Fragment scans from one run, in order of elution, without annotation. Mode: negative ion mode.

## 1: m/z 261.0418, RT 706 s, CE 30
- 129.020 271
- 130.017 1000
- 131.012 607
- 200.997 11
- 216.039 23
- 217.036 168
- 218.031 252
- 219.027 32
- 220.983 15
- 240.988 29
- 242.035 20
- 243.031 90
- 244.029 93
- 261.043 84

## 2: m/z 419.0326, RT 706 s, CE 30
- 99.891 86
- 228.990 294
- 234.999 270
- 248.996 217
- 255.006 1000
- 266.988 368
- 275.010 610
- 294.982 708
- 298.992 149
- 314.989 265

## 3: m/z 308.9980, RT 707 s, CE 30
- 87.007 55
- 90.985 36
- 112.984 43
- 131.012 54
- 162.980 39
- 177.015 38
- 204.988 1000
- 205.994 35
- 219.030 43
- 224.997 482
- 228.990 132
- 240.988 52
- 245.001 122
- 248.998 219
- 267.988 44
- 268.985 120
- 288.991 98
- 308.999 60

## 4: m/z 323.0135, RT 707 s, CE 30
- 71.881 96
- 178.993 139
- 192.990 463
- 197.208 98
- 198.998 868
- 212.999 105
- 214.994 190
- 216.990 482
- 219.005 1000
- 222.981 159
- 234.999 152
- 236.997 130
- 239.013 168
- 242.987 399
- 254.986 154
- 262.992 404
- 282.978 775
- 302.989 249

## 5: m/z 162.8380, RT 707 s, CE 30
- 50.076 17
- 51.041 15
- 55.052 16
- 92.995 45
- 118.992 239
- 142.991 83
- 162.838 1000

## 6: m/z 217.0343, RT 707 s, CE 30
- 71.922 10
- 86.008 60
- 87.005 61
- 112.985 7
- 130.015 10
- 131.012 6
- 133.009 7
- 144.031 15
- 152.996 10
- 154.131 8
- 158.030 5
- 171.030 22
- 172.028 47
- 176.997 14
- 197.003 24
- 199.025 16
- 200.019 36
- 217.036 1000

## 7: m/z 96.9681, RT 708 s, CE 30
- 61.914 14
- 78.957 1000
- 79.956 51

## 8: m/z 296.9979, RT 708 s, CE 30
- 68.994 620
- 93.986 48
- 96.959 108
- 112.985 1000
- 151.180 46
- 162.998 513
- 164.984 51
- 197.766 50
- 200.022 49
- 204.988 64
- 213.014 94
- 226.995 172
- 228.990 64
- 236.997 131
- 248.996 90
- 256.981 352
- 276.987 255
- 296.996 174

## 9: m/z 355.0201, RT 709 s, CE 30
- 101.059 108
- 204.988 328
- 209.002 48
- 210.999 508
- 224.997 56
- 226.992 59
- 228.990 86
- 231.005 1000
- 234.982 83
- 242.988 68
- 246.999 99
- 251.013 345
- 254.990 199
- 266.984 82
- 270.979 233
- 274.997 125
- 294.982 126
- 314.989 99

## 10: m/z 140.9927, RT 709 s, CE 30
- 71.136 1000
- 77.404 487
- 80.036 417
- 97.723 578
- 99.613 434
- 101.068 388
- 126.792 493

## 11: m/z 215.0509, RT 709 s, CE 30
- 56.965 7
- 86.008 11
- 98.121 10
- 128.995 9
- 153.127 290
- 154.131 19
- 164.821 10
- 166.991 40
- 171.138 23
- 174.999 16
- 186.999 12
- 194.986 67
- 197.119 10
- 215.051 1000

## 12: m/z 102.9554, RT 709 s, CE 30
- 58.299 741
- 59.012 1000
- 62.515 675
- 63.808 778
- 78.528 903
- 86.818 740

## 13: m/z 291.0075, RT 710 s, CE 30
- 130.015 252
- 131.012 215
- 145.029 255
- 154.991 71
- 166.992 103
- 174.997 121
- 182.985 75
- 186.997 1000
- 188.000 93
- 204.989 268
- 207.004 458
- 210.982 118
- 218.031 101
- 230.988 224
- 245.023 97
- 247.062 74
- 250.994 177
- 270.976 217

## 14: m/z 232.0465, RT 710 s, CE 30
- 71.975 20
- 87.005 57
- 101.004 44
- 102.004 52
- 103.001 20
- 116.995 30
- 166.992 42
- 173.001 27
- 182.985 20
- 187.043 29
- 187.871 22
- 189.014 20
- 190.991 40
- 192.990 49
- 204.988 31
- 210.999 64
- 212.996 31
- 232.047 1000

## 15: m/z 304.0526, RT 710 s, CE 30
- 130.015 159
- 154.991 110
- 172.030 121
- 173.027 1000
- 174.024 924
- 175.019 118
- 198.998 230
- 201.013 101
- 216.991 269
- 220.983 170
- 243.031 127
- 244.983 486
- 261.040 248
- 264.991 364
- 282.982 190
- 284.998 110
- 286.041 410
- 287.039 574

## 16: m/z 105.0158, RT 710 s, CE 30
- 55.352 515
- 66.565 528
- 69.950 569
- 71.455 1000

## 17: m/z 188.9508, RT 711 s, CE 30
- 57.997 230
- 58.993 511
- 70.013 555
- 77.873 79
- 100.953 188
- 101.951 93
- 128.996 100
- 140.995 122
- 143.931 140
- 144.960 1000
- 169.007 243
- 173.131 89

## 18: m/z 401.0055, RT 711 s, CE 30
- 166.994 117
- 210.999 123
- 228.990 194
- 231.005 163
- 237.014 466
- 248.996 296
- 254.990 122
- 256.983 630
- 260.996 103
- 264.992 114
- 276.993 664
- 296.997 441
- 320.991 109
- 356.914 1000
- 357.922 138
- 382.037 140
- 383.037 129
- 384.035 142

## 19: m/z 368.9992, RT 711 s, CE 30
- 123.031 296
- 153.030 179
- 179.008 900
- 180.012 54
- 198.998 65
- 205.008 173
- 216.990 212
- 225.013 275
- 236.997 76
- 244.983 584
- 249.000 105
- 264.991 765
- 269.006 85
- 284.993 127
- 309.020 47
- 328.987 83
- 333.048 1000
- 334.048 58

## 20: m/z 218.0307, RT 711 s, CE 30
- 86.009 19
- 87.005 64
- 112.984 8
- 130.015 7
- 144.031 9
- 145.028 9
- 172.028 36
- 173.025 37
- 178.993 5
- 198.998 13
- 200.020 26
- 201.016 13
- 218.031 1000

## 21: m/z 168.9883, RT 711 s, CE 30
- 72.941 66
- 88.051 68
- 125.096 230
- 128.995 114
- 148.984 145
- 168.989 1000

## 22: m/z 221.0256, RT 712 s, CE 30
- 70.049 182
- 89.003 356
- 113.001 55
- 130.015 88
- 131.012 250
- 145.028 71
- 154.992 339
- 157.010 59
- 174.024 332
- 175.019 1000
- 176.021 83
- 178.124 60
- 181.008 88
- 184.878 74
- 185.874 265
- 191.014 97
- 200.997 81
- 221.027 364

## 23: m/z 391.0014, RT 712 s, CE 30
- 85.046 22
- 94.972 25
- 112.984 23
- 209.151 25
- 216.990 105
- 244.983 28
- 247.021 36
- 266.988 1000
- 267.992 40
- 286.993 387
- 290.987 34
- 299.085 26
- 307.000 41
- 310.972 45
- 343.371 26
- 350.991 39
- 361.846 26

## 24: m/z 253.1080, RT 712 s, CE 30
- 92.995 20
- 125.000 15
- 145.007 27
- 149.001 18
- 166.992 43
- 169.007 40
- 173.001 22
- 175.083 15
- 186.999 22
- 189.014 18
- 192.992 30
- 204.988 58
- 213.014 43
- 221.082 1000
- 222.083 72
- 232.982 205
- 240.921 18
- 253.108 58

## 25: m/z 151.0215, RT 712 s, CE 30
- 78.985 29
- 89.930 27
- 92.927 34
- 97.102 30
- 104.020 184
- 105.016 1000
- 122.951 49
- 130.017 67
- 131.012 235

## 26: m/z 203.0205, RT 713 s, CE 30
- 96.958 10
- 116.995 19
- 129.020 75
- 130.017 170
- 131.012 16
- 148.026 12
- 156.018 15
- 157.015 343
- 158.011 1000
- 160.027 20
- 173.027 15
- 174.024 37
- 182.988 44

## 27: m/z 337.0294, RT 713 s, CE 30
- 70.929 294
- 96.958 126
- 116.995 102
- 154.991 96
- 186.999 129
- 193.007 537
- 204.988 255
- 213.014 561
- 228.990 134
- 231.005 105
- 232.983 1000
- 236.997 298
- 248.996 193
- 252.990 336
- 256.981 442
- 276.990 479
- 296.996 185
- 316.987 283

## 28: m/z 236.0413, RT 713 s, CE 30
- 70.977 180
- 103.001 496
- 104.020 72
- 105.016 167
- 132.989 76
- 152.996 158
- 159.008 138
- 174.024 161
- 175.019 168
- 176.997 65
- 189.034 128
- 192.990 103
- 194.986 110
- 197.003 187
- 214.994 387
- 216.990 682
- 218.031 1000
- 219.027 575

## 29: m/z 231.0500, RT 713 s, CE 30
- 79.954 24
- 86.008 40
- 87.005 32
- 99.924 57
- 101.021 47
- 115.919 30
- 116.995 37
- 144.990 29
- 171.005 43
- 182.985 78
- 185.874 32
- 187.871 43
- 190.992 243
- 202.993 34
- 210.999 284
- 213.137 99
- 231.052 1000

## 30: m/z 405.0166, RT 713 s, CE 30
- 173.081 97
- 174.085 51
- 185.848 53
- 204.991 52
- 231.005 64
- 240.988 462
- 254.986 123
- 260.996 973
- 262.002 55
- 281.002 1000
- 284.980 61
- 296.996 69
- 301.007 185
- 304.984 80
- 305.323 43
- 324.988 70
- 345.000 62
- 360.913 317

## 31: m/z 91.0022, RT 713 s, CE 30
- 71.128 1000
- 73.927 448
- 81.893 371

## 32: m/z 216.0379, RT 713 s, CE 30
- 82.060 16
- 85.012 39
- 86.008 95
- 87.005 43
- 111.006 21
- 130.015 29
- 131.011 24
- 133.009 19
- 153.127 58
- 156.991 19
- 166.992 36
- 171.030 57
- 176.997 18
- 194.986 36
- 197.003 55
- 198.027 20
- 199.022 49
- 216.038 1000

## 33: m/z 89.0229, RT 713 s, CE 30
- 50.531 92
- 54.623 81
- 56.696 72
- 71.653 82
- 72.011 70
- 73.898 75
- 79.684 87
- 89.023 1000

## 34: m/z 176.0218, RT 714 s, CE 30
- 78.958 50
- 92.995 127
- 101.004 20
- 108.989 19
- 113.001 125
- 115.020 30
- 118.965 112
- 130.017 60
- 131.014 68
- 140.891 21
- 146.961 1000
- 147.963 79
- 154.991 58
- 157.008 20
- 160.976 77
- 176.023 71

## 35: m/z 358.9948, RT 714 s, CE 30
- 69.944 85
- 170.986 23
- 215.012 29
- 231.005 19
- 232.986 21
- 250.994 31
- 254.986 1000
- 255.990 47
- 274.991 133
- 278.987 102
- 298.992 46
- 312.114 30
- 314.032 23
- 315.032 20
- 317.985 20
- 318.977 26
- 338.989 21
- 358.997 32

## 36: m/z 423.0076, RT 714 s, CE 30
- 69.899 262
- 215.015 62
- 244.080 54
- 246.063 63
- 248.996 63
- 278.988 1000
- 298.991 646
- 318.999 187
- 383.002 63

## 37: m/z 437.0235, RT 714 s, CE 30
- 70.022 64
- 205.021 72
- 246.254 61
- 252.990 255
- 263.015 83
- 266.984 180
- 272.996 1000
- 293.003 610
- 294.982 89
- 304.984 116
- 313.007 323
- 332.979 105
- 336.992 83

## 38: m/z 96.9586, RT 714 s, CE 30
- 78.957 573
- 79.956 39
- 96.958 1000

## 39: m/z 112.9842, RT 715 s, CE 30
- 68.994 1000
- 71.069 14
- 72.901 15
- 82.078 15
- 112.984 38

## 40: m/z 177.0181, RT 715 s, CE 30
- 70.008 77
- 73.897 76
- 78.958 199
- 92.995 922
- 110.910 71
- 113.001 1000
- 130.017 171
- 131.013 415
- 132.012 516
- 141.867 115
- 147.965 93
- 148.965 136
- 156.991 140
- 177.018 372

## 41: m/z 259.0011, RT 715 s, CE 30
- 128.024 156
- 129.020 1000
- 130.017 795
- 131.012 55
- 146.937 72
- 154.992 229
- 174.997 366
- 190.991 63
- 192.990 380
- 195.004 85
- 199.001 76
- 210.999 49
- 216.039 311
- 217.033 195
- 218.987 82
- 230.985 63
- 238.992 181
- 242.034 177

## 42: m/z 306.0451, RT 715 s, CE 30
- 130.017 147
- 131.012 182
- 173.027 110
- 174.024 987
- 175.019 1000
- 216.990 145
- 220.983 64
- 226.995 66
- 244.026 140
- 244.983 136
- 246.999 90
- 262.038 193
- 263.035 94
- 264.991 163
- 266.986 430
- 287.039 305
- 288.034 669
- 289.032 241

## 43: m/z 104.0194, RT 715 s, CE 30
- 52.215 304
- 71.337 1000
- 73.929 359

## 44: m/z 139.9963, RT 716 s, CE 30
- 50.539 201
- 70.080 1000
- 72.814 222
- 82.110 222
- 83.149 209
- 101.358 254
- 115.353 252
- 136.923 214

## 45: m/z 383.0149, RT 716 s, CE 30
- 57.905 135
- 72.944 131
- 73.886 117
- 78.958 160
- 90.059 109
- 214.994 151
- 219.024 189
- 231.005 283
- 238.993 808
- 259.000 1000
- 276.988 183
- 279.011 265
- 322.980 140
- 342.985 132
- 362.991 137

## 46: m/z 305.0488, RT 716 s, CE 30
- 69.957 101
- 130.015 128
- 131.012 106
- 173.027 341
- 174.022 1000
- 175.019 415
- 181.006 66
- 216.990 134
- 220.983 117
- 244.026 101
- 244.982 328
- 261.043 94
- 262.038 125
- 264.991 264
- 284.999 121
- 286.042 139
- 287.040 475
- 288.034 388

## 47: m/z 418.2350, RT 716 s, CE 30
- 155.107 20
- 178.990 22
- 200.215 23
- 207.004 24
- 228.990 34
- 234.999 37
- 248.996 39
- 255.006 133
- 266.984 54
- 275.012 107
- 294.982 74
- 314.989 54
- 372.229 1000
- 373.232 95

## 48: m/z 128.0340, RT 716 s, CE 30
- 57.862 287
- 70.733 1000
- 78.438 295
- 82.259 253
- 86.999 279
- 96.824 289
- 98.159 255
- 122.969 326
- 123.826 267
- 128.034 656

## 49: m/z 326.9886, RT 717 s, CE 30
- 216.990 97
- 220.983 56
- 223.000 39
- 238.992 65
- 240.988 39
- 242.984 1000
- 262.991 47
- 266.986 416
- 286.991 191
- 306.980 58
- 326.987 128

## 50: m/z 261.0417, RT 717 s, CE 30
- 129.020 270
- 130.017 1000
- 131.012 638
- 216.038 24
- 217.036 156
- 218.031 249
- 219.027 33
- 221.005 13
- 240.988 30
- 242.034 17
- 243.030 94
- 244.029 98
- 261.043 90

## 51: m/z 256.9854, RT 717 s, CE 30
- 59.012 31
- 92.995 1000
- 108.990 52
- 140.996 481
- 142.993 50
- 152.996 44
- 170.988 177
- 180.990 103
- 192.990 167
- 208.984 788
- 209.988 35
- 213.149 63
- 216.990 415
- 236.978 938
- 237.983 36

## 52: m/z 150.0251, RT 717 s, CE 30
- 58.063 44
- 104.020 638
- 105.016 1000
- 130.015 171
- 131.012 283

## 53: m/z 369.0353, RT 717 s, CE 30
- 52.070 81
- 72.945 71
- 179.009 214
- 185.000 110
- 198.998 117
- 205.008 317
- 216.990 217
- 221.764 87
- 225.013 542
- 236.997 167
- 244.983 1000
- 264.991 888
- 284.998 260
- 288.987 174
- 308.994 106
- 328.987 125
- 333.048 218
- 348.991 109

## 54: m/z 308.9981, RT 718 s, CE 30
- 69.957 294
- 131.012 49
- 204.988 1000
- 218.031 59
- 219.027 118
- 221.002 71
- 224.994 621
- 228.989 283
- 240.988 83
- 242.988 63
- 245.001 66
- 248.996 369
- 267.992 136
- 268.985 177
- 288.991 207
- 308.999 87

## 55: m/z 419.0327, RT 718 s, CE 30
- 50.980 50
- 108.092 65
- 200.183 59
- 228.990 94
- 234.999 160
- 248.996 130
- 255.005 487
- 266.988 197
- 271.005 49
- 275.014 369
- 278.071 60
- 286.993 61
- 294.982 335
- 298.992 72
- 314.989 161
- 319.004 53
- 372.229 1000
- 373.231 289

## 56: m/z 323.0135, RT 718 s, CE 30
- 68.994 137
- 124.084 93
- 130.991 111
- 154.991 109
- 186.999 122
- 192.987 232
- 198.998 876
- 214.994 112
- 216.988 450
- 219.005 1000
- 222.981 151
- 232.982 101
- 239.010 344
- 242.987 471
- 254.986 328
- 262.994 454
- 282.978 773
- 302.984 177

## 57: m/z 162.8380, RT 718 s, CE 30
- 60.014 17
- 92.995 62
- 118.992 267
- 129.894 16
- 131.012 18
- 137.993 15
- 142.991 101
- 150.908 17
- 157.832 19
- 162.838 1000

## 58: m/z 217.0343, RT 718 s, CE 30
- 59.012 7
- 85.012 11
- 86.009 60
- 87.005 65
- 129.020 7
- 130.017 9
- 131.012 9
- 144.031 13
- 152.996 8
- 156.989 7
- 171.030 16
- 172.027 44
- 174.022 7
- 176.995 7
- 197.003 15
- 199.025 19
- 200.019 31
- 217.036 1000

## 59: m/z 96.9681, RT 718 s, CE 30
- 71.921 37
- 78.957 1000
- 79.956 44

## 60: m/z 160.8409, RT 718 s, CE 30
- 57.033 48
- 59.012 29
- 66.090 17
- 66.944 18
- 85.028 30
- 99.043 68
- 101.023 19
- 105.016 23
- 116.927 83
- 118.965 23
- 123.886 18
- 131.014 34
- 131.983 47
- 132.980 128
- 140.996 29
- 142.923 21
- 146.959 31
- 160.840 1000

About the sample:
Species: Homo sapiens
Acquired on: Agilent 6545 QTOF
Genotype: KDM2B knockdown (shKDM2B)
Strain: MDA-MB-231
Extract: 80% methanol
Material: breast cancer cells
Sample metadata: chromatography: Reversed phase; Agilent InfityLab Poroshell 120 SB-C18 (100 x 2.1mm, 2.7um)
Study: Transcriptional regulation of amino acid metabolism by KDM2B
